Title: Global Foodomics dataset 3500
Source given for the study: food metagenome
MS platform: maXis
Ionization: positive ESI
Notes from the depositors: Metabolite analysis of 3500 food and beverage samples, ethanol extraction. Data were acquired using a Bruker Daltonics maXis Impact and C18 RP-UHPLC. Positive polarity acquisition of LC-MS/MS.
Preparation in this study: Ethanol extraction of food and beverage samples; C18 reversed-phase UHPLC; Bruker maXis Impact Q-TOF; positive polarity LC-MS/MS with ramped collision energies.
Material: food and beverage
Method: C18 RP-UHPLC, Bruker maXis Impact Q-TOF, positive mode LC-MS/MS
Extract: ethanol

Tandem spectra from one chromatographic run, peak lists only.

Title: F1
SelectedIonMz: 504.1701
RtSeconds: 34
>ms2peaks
167.034(5%);180.064(63%);
181.067(5%);259.082(4%);
347.096(100%);348.099(16%);
349.104(4%);504.168(43%)
END

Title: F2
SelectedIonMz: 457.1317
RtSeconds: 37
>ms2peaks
122.058(4%);164.066(7%);
181.087(4%);208.062(6%);
220.120(4%);224.088(5%);
239.143(4%);242.100(100%);
243.097(5%);317.069(5%);
325.083(5%);457.134(68%)
END

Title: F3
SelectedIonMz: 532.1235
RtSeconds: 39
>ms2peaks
76.023(6%);130.051(8%);
144.011(6%);162.023(44%);
165.019(10%);179.047(100%);
180.043(7%);181.045(6%);
183.029(38%);207.028(6%);
225.040(91%);226.041(11%);
233.060(33%);300.053(8%);
308.092(39%);309.095(8%);
439.084(7%);457.093(9%)
END

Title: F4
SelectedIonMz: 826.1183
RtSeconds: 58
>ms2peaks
188.071(25%);189.076(4%);
205.097(12%);622.028(100%);
623.029(14%);644.013(3%)
END

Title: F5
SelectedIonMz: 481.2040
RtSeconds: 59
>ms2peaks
188.071(8%);233.142(3%);
259.125(12%);277.130(72%);
278.133(14%);284.117(3%);
301.142(4%);302.123(21%);
303.130(5%);317.066(4%);
319.080(3%);319.152(100%);
320.155(27%);481.203(15%)
END

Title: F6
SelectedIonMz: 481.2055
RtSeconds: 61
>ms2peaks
259.120(9%);277.130(72%);
278.134(12%);284.111(3%);
302.126(23%);303.129(3%);
319.152(100%);320.155(20%);
481.206(16%)
END

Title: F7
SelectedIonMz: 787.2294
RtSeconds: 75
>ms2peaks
144.081(5%);145.082(5%);
317.067(100%);318.072(20%);
319.075(6%);479.118(13%);
625.179(16%);626.178(5%);
787.233(13%)
END

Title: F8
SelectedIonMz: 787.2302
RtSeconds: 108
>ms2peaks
317.068(100%);318.071(22%);
319.073(5%);479.116(10%);
480.118(6%);625.177(17%);
626.179(8%);644.017(4%);
787.231(9%)
END

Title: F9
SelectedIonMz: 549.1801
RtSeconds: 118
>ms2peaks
225.075(32%);226.075(4%);
347.096(100%);348.100(18%);
549.178(53%)
END

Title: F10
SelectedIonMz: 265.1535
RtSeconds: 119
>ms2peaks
89.040(3%);117.034(21%);
134.037(3%);145.029(95%);
146.033(9%);149.061(22%);
177.055(100%);178.057(10%)
END

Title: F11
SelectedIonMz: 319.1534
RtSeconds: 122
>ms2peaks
126.068(5%);132.046(6%);
150.059(5%);151.061(5%);
187.090(6%);230.093(7%);
231.078(18%);233.135(9%);
234.143(5%);257.104(6%);
259.121(25%);260.125(5%);
277.129(100%);278.131(16%);
284.115(10%);302.125(40%)
END

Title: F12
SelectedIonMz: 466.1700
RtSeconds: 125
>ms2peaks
130.088(9%);163.040(36%);
164.041(5%);303.050(100%);
304.053(16%);305.059(7%);
379.100(9%);466.171(11%)
END

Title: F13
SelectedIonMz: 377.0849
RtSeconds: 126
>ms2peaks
135.048(8%);145.031(8%);
161.016(6%);163.039(59%);
164.042(7%);185.018(9%);
197.044(14%);213.009(7%);
215.054(28%);231.022(4%);
233.065(6%);237.008(5%);
255.019(7%);273.028(7%);
309.054(5%);331.078(5%);
359.072(16%);377.084(100%)
END

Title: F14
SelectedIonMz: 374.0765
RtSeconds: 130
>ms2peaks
117.035(4%);135.045(15%);
145.030(9%);163.040(100%);
164.042(11%);215.052(5%);
231.017(4%);237.009(3%);
273.029(11%)
END

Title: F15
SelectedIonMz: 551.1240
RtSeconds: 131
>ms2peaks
135.045(6%);145.029(5%);
163.039(100%);164.042(6%);
255.017(3%);273.027(4%);
341.054(4%);374.071(4%);
393.050(4%);405.070(4%);
411.059(12%);429.069(15%)
END

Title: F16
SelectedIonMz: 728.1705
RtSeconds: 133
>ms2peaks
163.040(47%);164.042(4%);
355.103(10%);374.076(5%);
377.085(100%);378.089(13%)
END

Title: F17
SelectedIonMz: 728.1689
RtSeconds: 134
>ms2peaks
163.040(41%);164.043(4%);
355.103(10%);374.079(3%);
377.085(100%);378.087(11%)
END

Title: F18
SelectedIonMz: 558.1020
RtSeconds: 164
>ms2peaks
129.065(5%);162.022(19%);
179.050(17%);233.008(13%);
233.060(6%);245.064(6%);
251.019(100%);252.021(11%);
282.992(16%);429.055(7%);
483.071(15%);484.071(6%)
END

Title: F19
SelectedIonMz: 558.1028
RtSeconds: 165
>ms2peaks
129.067(6%);145.050(7%);
162.022(13%);163.065(5%);
179.048(18%);207.029(10%);
233.008(17%);233.058(10%);
245.060(6%);251.018(100%);
252.024(25%);282.989(12%);
326.033(6%);429.068(6%);
483.072(10%)
END

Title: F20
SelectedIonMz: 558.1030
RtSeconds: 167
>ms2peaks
129.067(9%);145.049(5%);
162.024(9%);163.059(4%);
179.050(27%);207.028(9%);
233.010(18%);233.060(6%);
245.061(8%);251.019(100%);
252.019(6%);282.991(16%);
326.035(7%);429.058(4%);
465.061(4%);483.068(16%);
484.079(5%);558.104(5%)
END

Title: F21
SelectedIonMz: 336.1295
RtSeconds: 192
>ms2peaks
89.024(11%);95.085(14%);
97.065(17%);111.080(15%);
121.063(6%);123.081(17%);
125.060(44%);139.075(98%);
140.080(8%);143.070(28%);
147.046(12%);149.057(7%);
157.085(7%);167.071(100%);
168.070(8%);185.081(54%);
186.084(6%);203.092(10%)
END

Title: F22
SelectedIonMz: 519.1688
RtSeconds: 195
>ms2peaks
195.065(17%);207.066(6%);
259.078(3%);347.095(100%);
348.099(16%);519.169(39%)
END

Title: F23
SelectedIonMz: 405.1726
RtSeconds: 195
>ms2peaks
175.038(4%);207.066(11%);
405.174(100%)
END

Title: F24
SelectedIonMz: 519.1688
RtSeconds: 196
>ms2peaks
195.063(13%);207.068(4%);
259.077(3%);347.096(100%);
348.099(15%);349.099(4%);
365.107(4%);517.228(4%);
519.170(31%)
END

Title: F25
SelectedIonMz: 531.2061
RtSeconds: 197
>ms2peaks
259.078(4%);347.095(100%);
348.099(14%);349.100(4%);
531.203(76%)
END

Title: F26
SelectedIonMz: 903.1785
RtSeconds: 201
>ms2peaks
163.040(13%);463.086(100%);
464.089(21%);465.090(4%)
END

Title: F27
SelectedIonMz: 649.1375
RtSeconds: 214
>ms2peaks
237.024(4%);303.051(6%);
317.062(8%);333.050(4%);
347.095(61%);348.098(8%);
649.136(100%)
END

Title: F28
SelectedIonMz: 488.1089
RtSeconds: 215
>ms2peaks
119.049(7%);145.122(8%);
147.044(50%);148.049(10%);
153.017(9%);257.034(7%);
270.039(9%);295.049(13%);
303.052(100%);304.051(11%);
321.068(7%);323.041(9%);
349.062(10%);367.074(10%);
377.021(19%);378.025(8%);
395.028(33%);413.038(7%)
END

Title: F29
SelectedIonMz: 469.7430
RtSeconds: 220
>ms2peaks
85.030(3%);119.050(5%);
129.056(5%);147.046(41%);
148.048(3%);317.068(100%);
318.071(17%);428.317(5%);
446.329(18%);447.333(5%);
469.740(18%)
END

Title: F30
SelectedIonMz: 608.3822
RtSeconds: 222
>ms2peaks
129.058(4%);130.082(4%);
165.060(4%);269.194(6%);
287.056(41%);287.202(4%);
288.063(9%);303.052(19%);
426.302(4%);428.315(10%);
429.320(5%);533.305(4%);
572.344(4%);590.369(14%);
591.375(6%);606.364(17%);
608.381(100%)
END

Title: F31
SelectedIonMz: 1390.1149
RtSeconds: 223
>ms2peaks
317.067(40%);318.072(7%);
479.121(20%);480.123(5%);
771.215(20%);772.220(8%);
896.466(4%);900.499(51%);
901.502(24%);902.509(8%);
914.478(100%);915.481(47%);
916.484(16%);917.487(4%);
930.475(5%);933.270(55%);
934.273(24%);935.275(7%)
END

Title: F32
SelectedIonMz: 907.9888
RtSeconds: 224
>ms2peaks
129.056(9%);144.068(6%);
147.067(11%);406.276(9%);
424.285(14%);813.427(11%);
870.496(10%);878.454(8%);
882.489(10%);886.506(10%);
896.467(36%);897.474(6%);
900.499(100%);901.503(60%);
902.505(19%);903.506(17%);
904.507(78%);905.511(27%)
END

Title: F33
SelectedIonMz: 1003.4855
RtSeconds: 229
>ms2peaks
424.285(4%);899.428(3%);
956.487(7%);957.490(4%);
982.466(11%);983.470(7%);
1000.477(100%);1001.480(72%);
1003.485(5%)
END

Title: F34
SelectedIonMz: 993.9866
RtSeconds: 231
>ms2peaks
129.056(4%);233.066(5%);
406.276(3%);424.286(6%);
899.428(4%);956.485(6%);
968.485(6%);969.489(4%);
982.465(11%);983.470(4%);
986.497(100%);987.500(54%);
988.503(19%);989.505(7%);
990.507(8%)
END

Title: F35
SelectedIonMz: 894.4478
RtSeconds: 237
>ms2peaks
894.448(100%)
END

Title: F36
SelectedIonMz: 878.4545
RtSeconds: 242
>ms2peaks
878.454(100%)
END

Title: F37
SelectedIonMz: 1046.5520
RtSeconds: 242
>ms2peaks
129.055(2%);145.052(3%);
147.059(3%);163.061(2%);
253.197(3%);293.103(3%);
317.055(2%);677.264(3%);
797.422(3%);809.442(2%);
810.442(2%);866.494(16%);
867.495(10%);868.496(5%);
884.504(5%);885.499(5%);
1044.533(4%);1046.550(100%)
END

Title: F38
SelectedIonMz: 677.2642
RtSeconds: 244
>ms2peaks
347.095(8%);509.147(100%);
510.150(22%);511.151(4%);
677.264(88%)
END

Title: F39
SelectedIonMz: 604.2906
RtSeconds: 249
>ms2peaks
85.032(9%);129.053(11%);
145.048(9%);145.104(8%);
147.046(8%);163.039(8%);
181.122(9%);253.195(19%);
271.206(14%);413.303(13%);
415.325(9%);531.301(10%);
575.352(8%);576.353(25%);
577.359(8%);588.350(100%);
589.352(36%);590.359(8%)
END

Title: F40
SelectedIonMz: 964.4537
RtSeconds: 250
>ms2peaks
920.464(6%);921.467(3%);
922.468(1%);964.453(100%)
END

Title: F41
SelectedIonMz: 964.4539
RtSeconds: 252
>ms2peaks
317.068(1%);760.383(1%);
920.465(9%);921.469(4%);
922.471(2%);964.454(100%)
END

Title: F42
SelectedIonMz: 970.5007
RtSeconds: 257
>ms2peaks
114.092(3%);129.055(1%);
233.067(1%);412.322(1%);
430.332(1%);926.512(3%);
927.516(1%);952.491(1%);
953.492(1%);968.484(1%);
970.501(100%)
END

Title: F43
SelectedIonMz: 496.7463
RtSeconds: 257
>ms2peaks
129.053(3%);255.048(3%);
316.058(21%);317.062(18%);
318.059(4%);331.082(64%);
332.085(100%);333.085(16%);
430.330(8%);431.334(4%)
END

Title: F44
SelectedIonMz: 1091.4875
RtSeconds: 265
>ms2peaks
145.050(13%);163.061(26%);
287.201(4%);299.238(5%);
325.114(23%);407.260(3%);
425.270(30%);426.273(8%);
443.280(100%);444.283(30%);
445.288(5%);605.332(6%)
END

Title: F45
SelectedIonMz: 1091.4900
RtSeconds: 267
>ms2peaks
145.050(14%);163.061(26%);
287.202(5%);299.237(5%);
325.114(20%);397.275(3%);
407.260(4%);425.269(29%);
426.273(8%);443.280(100%);
444.284(29%);445.286(5%);
605.332(3%)
END

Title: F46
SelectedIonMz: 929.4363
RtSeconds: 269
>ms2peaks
85.031(3%);91.041(6%);
127.039(7%);145.050(48%);
146.055(5%);163.061(100%);
164.065(9%);317.068(5%);
325.113(18%);326.114(4%);
397.275(4%);425.271(19%);
426.274(4%);443.280(80%);
444.284(28%)
END

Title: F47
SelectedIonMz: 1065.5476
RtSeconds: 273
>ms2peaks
85.030(11%);115.076(10%);
127.039(14%);145.050(60%);
163.061(69%);167.107(13%);
255.211(71%);256.216(14%);
273.222(100%);274.226(23%);
325.114(31%);399.325(18%);
417.337(65%);418.341(20%);
435.274(25%);579.390(19%);
903.494(20%);1065.545(61%)
END

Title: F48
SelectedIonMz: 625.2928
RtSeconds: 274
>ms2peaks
477.988(5%);540.007(11%);
558.017(4%);622.029(100%);
623.032(27%)
END

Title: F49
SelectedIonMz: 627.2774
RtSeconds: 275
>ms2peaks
145.050(10%);255.212(35%);
338.087(7%);363.061(9%);
381.062(8%);399.327(7%);
423.082(19%);441.093(25%);
472.207(9%);537.241(7%);
542.003(9%);555.123(29%);
556.127(8%);573.132(28%);
574.132(9%);624.035(100%);
625.034(13%);627.277(31%)
END

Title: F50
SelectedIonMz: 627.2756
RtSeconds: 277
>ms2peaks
97.032(6%);145.050(7%);
255.212(7%);399.324(5%);
472.211(17%);472.712(10%);
473.207(4%);537.755(6%);
542.010(6%);544.264(5%);
544.770(7%);555.123(14%);
560.013(4%);573.144(7%);
623.033(5%);624.035(100%);
625.038(22%);627.278(14%)
END

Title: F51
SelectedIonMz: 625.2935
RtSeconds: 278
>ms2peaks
475.994(3%);477.991(4%);
540.006(12%);558.018(4%);
622.029(100%);623.032(25%)
END

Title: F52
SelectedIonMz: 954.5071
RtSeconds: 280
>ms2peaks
114.089(1%);129.057(6%);
145.049(1%);147.065(2%);
167.109(1%);189.074(2%);
233.066(5%);253.194(3%);
254.199(2%);271.208(2%);
273.225(2%);397.324(1%);
414.330(3%);642.285(3%);
910.516(2%);911.532(2%);
954.505(100%)
END

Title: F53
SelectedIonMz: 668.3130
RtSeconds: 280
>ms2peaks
85.031(3%);127.039(5%);
145.052(6%);147.067(4%);
255.212(11%);273.223(9%);
331.083(4%);417.347(5%);
435.273(4%);515.233(4%);
540.006(5%);579.393(4%);
621.959(6%);622.030(100%);
623.035(12%)
END

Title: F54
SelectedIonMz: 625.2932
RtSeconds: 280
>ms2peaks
477.990(4%);540.005(12%);
558.017(4%);622.029(100%);
623.032(25%)
END

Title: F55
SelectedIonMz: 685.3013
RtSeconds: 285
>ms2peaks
115.077(10%);255.212(53%);
256.217(14%);261.031(12%);
273.221(15%);279.041(28%);
285.259(8%);393.074(13%);
399.324(17%);411.082(40%);
417.338(7%);461.289(10%);
525.113(47%);526.117(7%);
543.124(53%);544.124(10%);
561.378(11%);685.301(100%)
END

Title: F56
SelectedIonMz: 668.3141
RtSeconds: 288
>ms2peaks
85.030(3%);97.030(4%);
127.040(5%);129.055(4%);
145.051(7%);167.107(3%);
255.213(6%);273.221(7%);
417.336(3%);515.233(17%);
515.735(7%);539.999(5%);
579.390(3%);587.285(5%);
587.790(4%);622.028(100%);
623.035(12%);624.031(4%)
END

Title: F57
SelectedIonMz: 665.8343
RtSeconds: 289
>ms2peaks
115.034(3%);145.054(4%);
255.210(4%);273.221(6%);
515.226(14%);579.395(3%);
587.288(5%);622.030(100%);
623.037(19%)
END

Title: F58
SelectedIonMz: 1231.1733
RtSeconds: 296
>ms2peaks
86.098(12%);163.060(9%);
183.151(34%);211.145(19%);
273.222(8%);288.204(20%);
324.229(11%);325.114(9%);
325.190(11%);417.340(10%);
579.390(8%);1193.810(9%);
1225.173(11%);1225.498(15%);
1225.830(16%);1226.164(9%);
1226.511(8%);1231.171(100%)
END

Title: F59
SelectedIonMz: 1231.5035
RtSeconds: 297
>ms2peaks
86.098(23%);145.050(10%);
163.061(9%);183.150(58%);
211.145(28%);288.205(26%);
324.231(10%);325.187(14%);
381.252(10%);1193.140(10%);
1193.475(11%);1193.808(12%);
1225.159(14%);1225.490(15%);
1225.835(12%);1226.169(12%);
1226.496(10%);1231.502(100%)
END

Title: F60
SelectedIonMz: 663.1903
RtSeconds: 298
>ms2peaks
167.070(4%);273.224(7%);
317.066(100%);318.071(25%);
319.076(5%);477.986(4%);
558.022(4%);622.030(84%);
623.036(7%);663.184(6%)
END

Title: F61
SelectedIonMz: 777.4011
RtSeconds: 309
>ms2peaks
759.397(6%);760.399(4%);
777.401(100%)
END

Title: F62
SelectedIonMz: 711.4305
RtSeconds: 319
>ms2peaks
115.074(6%);127.040(5%);
133.053(6%);147.118(8%);
163.044(5%);167.107(5%);
255.210(6%);273.221(100%);
274.227(26%);417.260(4%);
417.338(60%);418.341(16%);
711.431(7%)
END

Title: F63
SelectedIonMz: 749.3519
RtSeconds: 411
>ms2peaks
647.280(4%);749.351(100%)
END

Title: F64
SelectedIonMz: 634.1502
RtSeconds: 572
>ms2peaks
287.008(10%);300.076(8%);
301.065(9%);357.066(11%);
358.072(13%);361.026(9%);
634.150(100%)
END

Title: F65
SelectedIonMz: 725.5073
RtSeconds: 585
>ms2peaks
95.088(6%);147.117(5%);
148.997(23%);183.043(5%);
263.239(12%);337.104(6%);
337.279(13%);550.488(6%);
575.502(11%);596.474(16%);
597.489(12%);598.490(6%);
599.422(5%);599.502(100%);
600.502(29%);601.514(9%);
722.482(10%);723.490(17%)
END

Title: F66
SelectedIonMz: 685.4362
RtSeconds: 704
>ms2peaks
216.922(3%);685.436(100%)
END
